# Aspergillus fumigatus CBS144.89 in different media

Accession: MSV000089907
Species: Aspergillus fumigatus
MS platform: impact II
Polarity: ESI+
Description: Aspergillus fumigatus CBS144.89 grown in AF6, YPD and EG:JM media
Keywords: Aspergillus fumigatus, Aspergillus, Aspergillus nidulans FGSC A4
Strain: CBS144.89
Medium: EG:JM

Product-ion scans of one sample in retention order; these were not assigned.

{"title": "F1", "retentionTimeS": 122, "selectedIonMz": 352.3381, "mass": [146.091,148.070,196.102,221.125,231.209,244.093,267.130,295.162,349.183,350.182], "intensity": [14.0,12.3,15.1,19.3,14.3,11.9,13.8,44.0,100.0,12.7]}

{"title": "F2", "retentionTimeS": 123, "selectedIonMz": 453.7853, "mass": [162.086,229.151,230.135,247.104,258.131,276.141,326.083,337.137,373.138,373.175], "intensity": [100.0,60.9,53.2,35.5,35.8,33.8,32.6,30.6,31.2,36.2]}

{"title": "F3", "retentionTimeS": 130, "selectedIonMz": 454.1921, "mass": [230.135,246.130,247.104,258.130,276.141,288.142,295.142,334.147,390.175,408.185], "intensity": [100.0,68.1,53.4,67.3,66.1,42.8,72.9,37.3,91.8,35.1]}

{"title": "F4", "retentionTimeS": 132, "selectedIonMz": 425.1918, "mass": [166.081,196.092,208.093,214.103,232.114,263.136,292.115,305.147,310.126,389.170], "intensity": [36.6,20.6,36.4,36.8,83.5,61.6,32.6,81.3,22.3,100.0]}

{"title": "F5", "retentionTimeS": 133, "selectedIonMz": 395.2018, "mass": [116.065,128.102,187.139,211.139,229.151,230.136,231.139,233.147,391.187,392.189], "intensity": [37.9,100.0,22.5,21.0,21.7,93.9,24.2,26.3,52.4,53.4]}

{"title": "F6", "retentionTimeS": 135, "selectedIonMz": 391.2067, "mass": [116.066,128.101,149.018,212.124,229.151,230.135,271.163,307.163,330.091,355.185], "intensity": [15.6,71.7,15.2,14.0,17.7,100.0,27.2,17.3,8.3,9.1]}

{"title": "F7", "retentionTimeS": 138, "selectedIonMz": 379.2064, "mass": [114.086,150.086,160.091,198.108,200.124,213.156,216.119,217.151,259.163,295.163], "intensity": [55.9,29.4,19.1,28.5,32.7,22.5,100.0,23.6,46.9,42.2]}

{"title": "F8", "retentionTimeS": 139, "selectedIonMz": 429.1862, "mass": [116.065,166.081,200.088,221.124,245.125,249.120,263.136,267.131,291.132,309.143], "intensity": [11.2,100.0,10.1,18.6,18.8,15.6,14.0,32.5,20.2,18.7]}

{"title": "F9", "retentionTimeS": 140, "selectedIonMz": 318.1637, "mass": [130.058,132.096,139.045,143.113,158.090,158.112,159.087,188.066,189.120,202.102], "intensity": [31.3,42.8,33.4,45.9,32.0,42.2,49.6,100.0,32.0,52.7]}

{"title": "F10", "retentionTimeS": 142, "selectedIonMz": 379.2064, "mass": [114.086,150.086,164.102,198.108,200.124,213.155,216.119,217.151,259.163,295.163], "intensity": [53.1,29.2,20.0,33.8,47.0,23.2,100.0,27.5,43.7,35.5]}

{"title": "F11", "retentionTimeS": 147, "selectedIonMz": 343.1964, "mass": [146.054,181.092,181.129,184.103,188.066,209.124,254.147,255.131,325.185,343.194], "intensity": [42.4,55.1,65.2,81.3,100.0,56.7,86.9,56.9,48.1,61.3]}

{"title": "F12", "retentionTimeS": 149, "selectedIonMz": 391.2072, "mass": [116.065,128.101,149.018,212.124,229.151,230.099,230.135,231.139,248.146,271.163], "intensity": [16.1,76.8,12.5,11.7,11.3,9.4,100.0,11.2,12.2,29.1]}

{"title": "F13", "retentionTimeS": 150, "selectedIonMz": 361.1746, "mass": [164.066,166.082,172.092,208.093,209.052,213.119,222.109,268.116,300.145,361.175], "intensity": [2.7,4.3,15.8,5.5,4.3,9.3,3.3,3.2,5.3,100.0]}

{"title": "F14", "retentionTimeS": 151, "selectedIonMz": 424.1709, "mass": [188.066,196.091,205.093,213.120,214.103,232.115,264.120,341.148,389.170,390.173], "intensity": [54.9,12.9,21.0,28.0,12.7,22.0,14.1,13.2,100.0,29.0]}

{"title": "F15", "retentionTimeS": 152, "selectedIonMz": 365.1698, "mass": [164.065,166.081,172.092,208.093,222.109,263.137,268.115,305.148,361.175,362.178], "intensity": [18.1,35.1,100.0,27.2,22.2,14.6,25.0,17.0,49.9,52.7]}

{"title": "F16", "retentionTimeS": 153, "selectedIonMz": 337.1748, "mass": [128.101,146.054,146.091,160.071,165.049,168.097,178.081,188.067,192.097,224.089], "intensity": [100.0,52.9,47.0,42.6,37.2,30.6,80.2,97.9,50.6,59.2]}

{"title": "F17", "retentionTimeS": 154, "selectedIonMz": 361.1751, "mass": [166.081,167.040,172.092,180.109,208.094,213.120,214.102,222.109,329.148,361.175], "intensity": [11.0,6.7,28.0,9.4,8.9,10.7,8.0,6.2,7.7,100.0]}

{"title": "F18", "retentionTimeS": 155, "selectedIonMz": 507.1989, "mass": [136.070,178.082,179.086,182.076,263.136,265.114,280.116,345.144,387.155,423.155], "intensity": [18.1,100.0,8.3,15.1,8.1,8.6,11.5,10.9,27.4,14.8]}

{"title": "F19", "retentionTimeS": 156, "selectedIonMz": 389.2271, "mass": [128.100,149.018,178.081,181.128,216.120,227.135,230.099,230.136,231.143,329.149], "intensity": [41.1,86.0,29.6,40.6,31.2,65.8,52.4,100.0,29.3,87.8]}

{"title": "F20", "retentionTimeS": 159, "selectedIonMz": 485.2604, "mass": [129.060,132.096,169.130,197.124,198.127,213.119,225.120,243.131,244.134,245.137], "intensity": [2.4,8.3,1.1,100.0,12.3,1.1,6.4,62.3,7.6,1.3]}

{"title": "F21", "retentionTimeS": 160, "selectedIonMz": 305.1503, "mass": [112.070,134.091,144.075,146.091,162.086,163.090,208.093,242.125,259.143,262.152], "intensity": [40.5,13.3,33.9,13.5,100.0,12.5,73.4,23.5,19.2,20.0]}

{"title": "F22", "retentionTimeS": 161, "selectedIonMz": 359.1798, "mass": [157.056,158.091,168.076,181.056,185.051,185.102,196.071,200.087,201.118,209.052], "intensity": [11.2,100.0,12.7,13.1,20.3,12.6,11.7,16.2,14.4,17.4]}

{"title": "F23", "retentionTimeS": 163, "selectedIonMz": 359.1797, "mass": [132.096,143.068,158.091,167.040,168.076,181.056,185.051,185.103,201.118,209.051], "intensity": [13.2,15.5,100.0,20.8,13.0,29.4,28.5,16.9,27.9,24.0]}

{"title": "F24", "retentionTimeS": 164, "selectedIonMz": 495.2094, "mass": [188.066,205.093,263.135,270.121,294.122,312.132,315.143,316.127,317.112,357.154], "intensity": [53.9,40.6,32.0,57.8,85.9,51.1,100.0,74.3,28.3,78.3]}

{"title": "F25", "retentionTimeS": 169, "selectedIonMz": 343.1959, "mass": [184.103,208.140,209.124,228.168,254.147,255.131,272.158,297.190,325.185,343.195], "intensity": [43.7,48.4,30.3,35.6,100.0,44.9,32.8,26.4,34.3,48.4]}

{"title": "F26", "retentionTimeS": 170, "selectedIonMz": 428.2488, "mass": [198.087,243.131,246.108,263.137,264.120,265.128,341.148,342.151,389.170,390.172], "intensity": [19.4,38.6,17.8,13.9,100.0,32.7,73.0,19.5,59.4,14.9]}

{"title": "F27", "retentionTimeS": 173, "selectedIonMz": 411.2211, "mass": [146.058,164.102,188.066,210.108,212.068,212.123,230.135,231.137,323.194,324.199], "intensity": [57.0,44.3,18.0,16.7,18.4,56.2,85.9,44.6,100.0,65.1]}

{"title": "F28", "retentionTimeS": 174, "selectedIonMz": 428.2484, "mass": [198.087,228.098,246.109,263.136,264.120,265.124,341.148,342.151,389.170,390.174], "intensity": [21.9,14.5,18.8,14.6,100.0,16.7,81.6,20.9,49.4,18.0]}

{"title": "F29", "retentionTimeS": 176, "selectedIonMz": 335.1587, "mass": [142.081,152.065,162.086,188.066,192.097,193.100,208.093,220.094,238.104,317.147], "intensity": [100.0,30.1,10.9,9.1,67.3,7.4,14.5,8.6,30.1,7.1]}

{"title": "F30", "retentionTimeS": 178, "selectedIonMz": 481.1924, "mass": [188.065,205.092,239.076,243.072,249.156,273.139,275.136,284.102,285.086,302.112], "intensity": [98.9,40.3,31.0,55.6,49.7,30.2,100.0,46.8,82.2,64.3]}

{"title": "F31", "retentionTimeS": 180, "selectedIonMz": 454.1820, "mass": [188.066,189.069,205.093,206.096,245.089,246.120,247.105,292.127,316.127,370.139], "intensity": [100.0,12.4,94.0,11.7,9.3,15.4,7.9,25.6,11.9,8.4]}

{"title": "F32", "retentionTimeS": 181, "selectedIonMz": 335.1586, "mass": [114.086,142.081,152.065,162.087,164.065,188.066,192.097,208.092,225.098,238.104], "intensity": [12.1,100.0,33.3,15.8,14.3,28.7,73.9,18.9,12.7,29.9]}

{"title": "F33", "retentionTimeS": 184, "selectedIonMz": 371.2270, "mass": [140.064,213.120,214.104,231.061,244.092,247.124,261.116,262.121,269.145,293.146], "intensity": [24.4,34.9,100.0,31.4,21.1,21.1,88.7,20.6,44.9,25.1]}

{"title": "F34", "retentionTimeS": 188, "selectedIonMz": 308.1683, "mass": [128.102,154.060,169.071,188.066,195.109,197.065,199.082,215.078,216.080,243.074], "intensity": [40.7,26.9,25.0,53.9,37.2,19.5,89.6,100.0,23.8,53.4]}

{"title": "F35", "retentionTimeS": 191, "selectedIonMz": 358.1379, "mass": [156.076,164.077,183.087,209.099,215.134,277.163,278.166,323.169,329.147,330.151], "intensity": [29.1,30.7,22.4,16.3,13.8,100.0,15.0,26.3,68.4,13.5]}

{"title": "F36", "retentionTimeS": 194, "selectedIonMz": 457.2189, "mass": [128.101,136.070,182.076,224.088,230.135,260.090,291.169,295.162,337.175,373.175], "intensity": [100.0,17.0,48.7,37.3,39.3,16.5,17.1,24.5,37.2,54.9]}

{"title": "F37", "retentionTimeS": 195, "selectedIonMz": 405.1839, "mass": [197.124,208.092,215.135,228.120,230.134,232.114,243.130,244.115,248.146,257.147], "intensity": [47.6,26.1,63.6,71.5,38.9,37.6,44.5,49.4,25.9,100.0]}

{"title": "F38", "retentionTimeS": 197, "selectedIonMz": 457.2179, "mass": [128.101,165.050,182.076,212.124,224.088,230.135,291.167,295.162,337.174,373.174], "intensity": [100.0,13.7,56.3,17.0,38.0,68.5,23.7,33.4,52.1,59.5]}

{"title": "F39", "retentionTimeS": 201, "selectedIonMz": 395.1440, "mass": [149.018,164.101,188.066,197.065,198.071,203.075,213.119,215.078,231.108,295.161], "intensity": [81.5,38.4,63.1,36.6,36.0,33.5,47.3,100.0,29.4,29.7]}

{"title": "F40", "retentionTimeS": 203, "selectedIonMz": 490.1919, "mass": [197.125,211.140,213.119,230.135,243.130,264.120,292.116,293.119,310.126,311.130], "intensity": [32.1,16.2,63.0,19.5,31.0,27.3,75.0,16.6,100.0,26.6]}

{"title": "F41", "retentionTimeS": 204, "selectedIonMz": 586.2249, "mass": [262.115,283.104,304.126,310.175,340.128,341.132,370.139,388.149,389.157,430.162], "intensity": [9.0,5.7,6.3,6.9,100.0,12.9,16.0,24.3,5.9,23.0]}

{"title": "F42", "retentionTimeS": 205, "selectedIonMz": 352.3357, "mass": [127.088,213.199,259.242,291.046,309.296,311.311,312.313,329.322,330.324,352.338], "intensity": [4.9,4.8,4.6,5.1,7.0,97.4,22.9,100.0,22.3,32.1]}

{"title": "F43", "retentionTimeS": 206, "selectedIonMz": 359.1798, "mass": [197.125,200.089,201.120,212.123,213.120,214.102,216.120,297.085,330.091,343.090], "intensity": [63.4,63.1,54.9,89.4,59.9,54.7,72.3,100.0,51.5,47.8]}

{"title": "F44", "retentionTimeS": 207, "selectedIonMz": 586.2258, "mass": [213.119,262.117,283.105,340.127,341.130,370.140,382.140,388.151,430.161,532.192], "intensity": [8.9,10.1,6.8,100.0,20.4,8.6,9.3,26.7,24.4,12.0]}

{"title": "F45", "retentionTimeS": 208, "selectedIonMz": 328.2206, "mass": [120.075,136.070,155.150,183.143,185.051,213.070,213.120,218.077,231.056,265.154], "intensity": [45.5,88.4,91.3,53.7,81.2,98.9,75.7,100.0,67.5,48.1]}

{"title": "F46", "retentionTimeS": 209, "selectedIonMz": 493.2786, "mass": [199.113,231.109,259.106,263.136,299.150,362.180,380.192,381.192,458.240,493.279], "intensity": [9.9,14.1,10.0,8.8,16.0,8.2,35.4,7.3,20.7,100.0]}

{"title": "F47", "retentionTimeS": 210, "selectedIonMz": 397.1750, "mass": [213.119,228.120,229.152,230.134,235.119,236.123,237.123,258.130,275.136,397.175], "intensity": [5.6,2.4,1.8,2.5,100.0,15.9,2.0,2.5,3.0,25.2]}

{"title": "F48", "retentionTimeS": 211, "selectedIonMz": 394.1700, "mass": [149.018,211.139,214.095,228.118,230.134,235.119,236.123,260.101,309.176,311.166], "intensity": [6.3,1.9,2.0,1.7,3.4,100.0,16.9,1.6,1.6,1.5]}

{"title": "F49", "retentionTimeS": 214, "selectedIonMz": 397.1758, "mass": [199.081,213.120,235.119,236.122,237.127,309.179,321.179,367.198,397.175], "intensity": [1.1,1.3,100.0,14.8,1.6,1.3,3.2,1.2,22.6]}

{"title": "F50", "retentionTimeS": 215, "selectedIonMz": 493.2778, "mass": [199.104,211.140,213.120,286.101,298.125,299.151,370.138,380.193,458.240,493.278], "intensity": [26.3,42.9,41.6,27.2,29.9,23.7,25.4,58.4,34.3,100.0]}

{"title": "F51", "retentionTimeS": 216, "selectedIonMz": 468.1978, "mass": [188.066,205.093,206.096,245.089,264.120,292.116,306.143,310.127,330.143,348.153], "intensity": [100.0,89.6,20.1,27.6,36.0,53.2,30.6,19.7,20.3,19.6]}

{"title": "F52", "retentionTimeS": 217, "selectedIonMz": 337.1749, "mass": [120.075,130.059,132.075,153.133,166.083,181.130,188.066,192.097,210.110,224.124], "intensity": [22.8,24.0,36.2,100.0,22.0,37.9,98.0,51.3,32.8,23.5]}

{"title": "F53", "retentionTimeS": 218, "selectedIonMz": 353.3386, "mass": [127.088,227.214,308.075,309.295,311.311,312.315,323.170,329.322,330.325,353.341], "intensity": [6.0,5.4,13.4,8.3,93.8,23.8,10.8,100.0,26.2,10.7]}

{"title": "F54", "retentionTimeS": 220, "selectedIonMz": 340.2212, "mass": [120.076,153.133,154.136,166.082,181.129,182.113,209.125,210.108,243.166,309.154], "intensity": [10.0,100.0,14.4,6.8,48.8,7.6,9.4,10.0,12.9,7.0]}

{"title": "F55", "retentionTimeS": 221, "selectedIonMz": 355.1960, "mass": [168.109,192.061,196.104,254.146,277.164,278.167,323.170,327.201,336.200,355.199], "intensity": [23.1,39.2,61.3,41.3,100.0,23.3,54.9,28.9,29.3,22.8]}

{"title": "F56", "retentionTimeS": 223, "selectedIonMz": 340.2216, "mass": [153.133,154.136,172.129,178.082,181.129,182.085,186.084,188.065,197.123,243.167], "intensity": [100.0,10.5,10.9,12.3,59.8,10.4,10.2,14.1,10.5,11.9]}

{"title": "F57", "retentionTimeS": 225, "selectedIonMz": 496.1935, "mass": [188.066,205.093,229.093,266.127,270.121,294.121,295.124,312.133,316.128,340.127], "intensity": [76.5,41.9,31.4,40.6,54.2,100.0,20.6,49.1,54.6,35.2]}

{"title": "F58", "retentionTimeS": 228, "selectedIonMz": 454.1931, "mass": [230.135,246.130,258.131,261.081,270.131,275.135,288.142,321.103,370.149,390.174], "intensity": [77.9,100.0,56.9,70.7,54.1,36.5,97.0,52.6,38.1,94.1]}

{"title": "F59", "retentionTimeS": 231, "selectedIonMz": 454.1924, "mass": [212.123,230.136,246.130,258.130,270.131,276.141,288.142,321.102,370.148,390.176], "intensity": [36.6,86.4,100.0,49.7,45.9,46.7,67.2,32.4,35.9,53.8]}

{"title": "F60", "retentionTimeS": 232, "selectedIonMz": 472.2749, "mass": [133.080,155.065,177.108,197.124,199.092,261.130,264.119,292.116,310.126,454.170], "intensity": [71.7,100.0,49.2,37.2,54.3,89.6,49.5,95.8,78.3,36.2]}

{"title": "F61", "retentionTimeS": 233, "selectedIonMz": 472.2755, "mass": [133.080,155.065,175.092,177.107,199.092,261.130,264.121,292.115,310.126,455.250], "intensity": [91.7,91.3,33.9,53.7,63.9,89.6,64.0,88.0,100.0,45.7]}

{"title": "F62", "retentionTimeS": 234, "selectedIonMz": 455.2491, "mass": [133.080,155.066,178.081,211.140,212.126,213.119,217.130,228.083,239.136,270.138], "intensity": [42.9,64.1,100.0,78.6,37.0,64.0,33.6,43.0,36.2,34.1]}

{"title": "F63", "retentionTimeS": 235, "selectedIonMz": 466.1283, "mass": [166.082,213.062,214.065,215.135,231.073,240.098,258.109,276.122,285.121,303.132], "intensity": [10.9,100.0,17.2,11.7,12.9,14.3,15.1,9.7,13.9,10.8]}

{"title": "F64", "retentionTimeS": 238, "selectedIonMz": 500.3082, "mass": [213.118,230.135,231.168,261.084,270.108,379.241,407.241,497.272,498.242,498.276], "intensity": [41.9,37.2,37.6,65.3,23.0,23.6,53.6,100.0,28.6,34.7]}

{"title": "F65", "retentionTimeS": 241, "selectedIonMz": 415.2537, "mass": [133.081,208.093,213.119,216.083,242.099,295.161,319.163,341.149,355.186,401.187], "intensity": [76.7,93.0,71.6,75.0,51.5,100.0,53.7,68.0,55.1,69.6]}

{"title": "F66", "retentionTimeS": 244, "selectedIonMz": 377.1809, "mass": [166.082,184.103,242.123,243.110,262.154,283.124,288.132,306.142,359.171,377.180], "intensity": [44.5,83.5,74.5,40.8,47.7,55.6,100.0,50.3,48.1,76.6]}

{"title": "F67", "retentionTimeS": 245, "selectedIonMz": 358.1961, "mass": [116.065,194.112,201.120,211.141,212.125,295.163,296.168,297.086,309.177,329.148], "intensity": [100.0,24.1,27.5,26.5,47.4,23.4,21.8,23.8,25.9,24.2]}

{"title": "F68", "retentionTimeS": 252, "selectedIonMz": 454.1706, "mass": [195.110,208.093,209.124,213.119,228.119,230.135,258.131,275.135,292.114,293.148], "intensity": [34.3,34.2,38.5,100.0,37.1,34.0,60.0,36.7,43.3,38.0]}

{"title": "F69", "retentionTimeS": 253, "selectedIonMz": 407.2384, "mass": [128.101,174.108,212.124,230.135,245.182,246.130,247.104,258.130,287.195,323.194], "intensity": [100.0,33.7,41.0,99.4,23.3,41.6,23.4,29.6,52.7,66.6]}

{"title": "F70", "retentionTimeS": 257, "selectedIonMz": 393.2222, "mass": [128.101,160.092,164.102,212.124,216.119,227.172,230.135,231.167,273.179,309.179], "intensity": [100.0,12.4,13.6,17.7,10.8,16.7,74.7,18.6,39.4,27.8]}

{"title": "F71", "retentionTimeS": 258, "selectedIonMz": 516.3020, "mass": [133.080,155.065,175.091,177.107,199.092,243.119,261.130,287.147,305.157,499.276], "intensity": [100.0,97.8,32.3,66.6,40.9,39.5,48.1,26.6,63.9,39.6]}

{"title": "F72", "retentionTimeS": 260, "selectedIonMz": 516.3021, "mass": [133.080,155.065,173.076,175.091,177.107,195.118,243.119,287.146,305.157,499.275], "intensity": [100.0,81.0,32.5,37.5,66.4,52.8,33.6,55.1,33.0,44.0]}

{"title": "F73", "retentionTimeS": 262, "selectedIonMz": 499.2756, "mass": [133.080,166.081,177.107,209.124,213.120,221.134,226.116,230.135,277.123,497.236], "intensity": [22.5,13.0,21.4,8.1,31.0,7.3,7.9,9.7,7.3,100.0]}

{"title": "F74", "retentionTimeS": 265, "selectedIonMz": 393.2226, "mass": [114.086,128.101,150.086,174.107,198.108,216.119,227.172,231.166,273.179,309.179], "intensity": [54.6,21.9,28.9,41.2,24.4,100.0,24.5,27.1,49.6,50.0]}

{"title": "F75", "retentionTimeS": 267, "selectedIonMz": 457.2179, "mass": [136.070,160.070,178.081,179.085,278.136,280.115,291.167,295.162,337.174,373.175], "intensity": [20.5,5.2,100.0,14.4,4.2,13.3,4.5,9.9,14.0,10.4]}

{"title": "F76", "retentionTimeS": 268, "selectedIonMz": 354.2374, "mass": [144.097,148.070,167.150,168.153,195.145,196.148,197.123,225.120,257.183,310.210], "intensity": [10.8,6.4,100.0,10.2,43.6,8.0,11.6,12.3,13.3,7.5]}

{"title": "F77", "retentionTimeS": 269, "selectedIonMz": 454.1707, "mass": [178.082,188.066,213.119,264.121,275.146,280.115,292.114,310.125,337.174,364.197], "intensity": [100.0,18.8,20.8,17.1,14.3,17.0,16.2,14.1,14.2,23.4]}

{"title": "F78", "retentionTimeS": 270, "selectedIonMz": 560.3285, "mass": [133.080,155.065,173.076,177.108,199.092,243.119,261.131,287.147,305.158,543.303], "intensity": [100.0,87.6,28.0,80.0,37.9,34.8,66.9,30.9,60.4,22.2]}

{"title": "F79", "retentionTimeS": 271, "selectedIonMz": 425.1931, "mass": [162.086,196.092,214.103,232.114,259.139,263.136,279.142,305.148,343.163,389.171], "intensity": [22.3,25.1,39.6,70.6,21.8,45.0,25.0,54.9,28.8,100.0]}

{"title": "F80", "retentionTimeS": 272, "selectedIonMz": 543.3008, "mass": [133.080,155.065,173.076,175.092,177.107,213.119,239.145,243.119,287.147,541.263], "intensity": [100.0,63.4,19.1,31.8,58.6,19.1,18.3,18.0,31.4,87.8]}

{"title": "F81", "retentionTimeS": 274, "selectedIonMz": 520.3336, "mass": [131.065,133.080,134.084,175.092,177.107,178.111,221.135,265.163,283.172,503.308], "intensity": [4.5,100.0,5.8,7.0,69.3,5.5,11.1,2.9,3.1,5.8]}

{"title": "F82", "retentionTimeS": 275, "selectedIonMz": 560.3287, "mass": [133.080,155.065,173.076,175.091,177.108,195.118,239.145,287.146,305.158,543.303], "intensity": [100.0,80.1,28.2,32.9,55.2,32.5,36.3,37.7,25.9,28.9]}

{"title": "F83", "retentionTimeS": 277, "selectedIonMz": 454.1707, "mass": [178.081,218.061,230.134,258.131,264.121,292.116,295.141,296.145,310.125,451.208], "intensity": [29.9,33.4,22.7,23.4,82.8,88.1,100.0,22.1,21.2,36.0]}

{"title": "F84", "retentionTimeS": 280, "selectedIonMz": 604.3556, "mass": [133.080,155.065,173.076,177.107,199.092,243.119,261.131,287.147,305.158,587.329], "intensity": [100.0,72.5,29.0,81.2,34.2,31.2,28.3,34.5,37.8,24.2]}

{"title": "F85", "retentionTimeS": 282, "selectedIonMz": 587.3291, "mass": [133.080,155.066,175.092,177.107,195.119,199.092,213.062,213.119,287.146,585.290], "intensity": [34.3,14.9,5.4,27.3,5.9,6.8,8.9,6.3,9.2,100.0]}

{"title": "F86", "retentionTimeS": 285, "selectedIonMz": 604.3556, "mass": [133.080,155.065,177.107,213.119,214.104,230.135,239.144,305.158,309.178,326.206], "intensity": [83.2,76.3,55.6,100.0,48.5,37.3,38.5,33.3,37.0,67.8]}

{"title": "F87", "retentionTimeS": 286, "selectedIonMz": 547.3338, "mass": [133.081,177.108,194.113,197.124,213.118,231.074,245.124,245.183,261.087,263.134], "intensity": [39.5,40.0,27.1,31.1,87.1,25.4,26.5,100.0,24.7,27.8]}

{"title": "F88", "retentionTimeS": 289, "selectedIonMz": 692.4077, "mass": [133.080,155.065,173.076,175.092,177.107,213.119,217.104,221.134,243.073,314.168], "intensity": [96.5,18.6,35.9,21.8,92.4,100.0,32.5,20.1,23.9,18.2]}

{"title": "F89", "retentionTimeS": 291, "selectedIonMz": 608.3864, "mass": [131.065,133.080,134.084,175.092,177.107,178.111,221.135,265.162,309.188,591.360], "intensity": [3.5,100.0,7.3,11.4,87.5,7.4,15.2,5.6,3.9,6.4]}

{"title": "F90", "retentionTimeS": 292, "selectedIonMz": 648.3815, "mass": [133.080,155.065,173.076,177.107,199.092,213.120,221.135,239.145,261.130,287.148], "intensity": [100.0,77.8,25.3,77.1,26.1,25.8,25.9,39.5,29.9,35.0]}

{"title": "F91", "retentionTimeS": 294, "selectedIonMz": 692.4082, "mass": [133.080,155.065,173.076,175.092,177.107,199.092,243.120,261.131,287.147,305.158], "intensity": [100.0,62.5,26.8,21.9,89.6,28.3,23.9,23.8,30.0,26.7]}

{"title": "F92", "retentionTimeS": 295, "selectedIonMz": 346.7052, "mass": [133.080,155.101,166.086,172.128,177.107,192.097,230.077,305.185,309.085,327.097], "intensity": [52.5,100.0,31.1,60.8,29.9,76.9,46.7,28.3,33.0,35.4]}

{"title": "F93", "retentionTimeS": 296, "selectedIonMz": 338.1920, "mass": [124.074,133.080,144.074,155.099,162.086,172.128,177.107,178.082,212.088,245.125], "intensity": [20.9,100.0,13.4,21.6,28.1,19.2,66.8,16.2,14.5,22.9]}

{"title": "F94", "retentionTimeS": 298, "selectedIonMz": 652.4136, "mass": [131.064,133.080,134.084,175.092,177.107,178.111,213.120,221.134,265.162,635.387], "intensity": [7.6,100.0,4.8,14.9,82.1,10.5,6.6,18.4,9.5,4.8]}

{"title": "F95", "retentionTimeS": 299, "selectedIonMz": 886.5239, "mass": [133.080,155.065,177.107,199.093,221.135,239.146,243.119,287.146,331.173,375.201], "intensity": [75.8,30.4,85.1,40.0,28.3,28.6,85.3,100.0,76.8,41.3]}

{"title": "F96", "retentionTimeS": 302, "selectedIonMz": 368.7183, "mass": [133.081,144.073,177.108,194.111,225.156,255.167,320.168,330.154,331.157,367.164], "intensity": [29.8,21.4,23.0,22.0,19.0,31.6,23.9,100.0,19.2,61.8]}

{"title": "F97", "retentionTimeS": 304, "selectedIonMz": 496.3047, "mass": [133.080,177.107,195.118,199.092,239.146,243.119,283.173,287.147,327.200,479.278], "intensity": [82.3,100.0,85.2,53.3,82.5,88.5,72.1,82.7,57.1,74.8]}

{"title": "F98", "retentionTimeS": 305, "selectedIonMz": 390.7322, "mass": [133.080,144.073,155.065,166.086,173.076,175.092,177.107,219.119,261.130,271.059], "intensity": [100.0,35.2,28.6,46.6,29.7,28.1,74.7,30.7,24.3,22.7]}

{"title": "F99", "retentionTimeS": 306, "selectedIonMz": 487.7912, "mass": [133.080,177.107,195.118,239.146,243.119,283.174,287.147,327.200,331.174,371.227], "intensity": [69.9,100.0,70.9,62.5,67.2,50.8,54.2,56.7,41.2,50.7]}

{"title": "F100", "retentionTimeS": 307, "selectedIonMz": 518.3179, "mass": [133.080,177.107,195.118,239.145,243.119,283.173,287.147,327.200,331.173,501.292], "intensity": [87.6,100.0,77.9,81.8,80.3,76.0,77.7,62.6,53.7,77.0]}
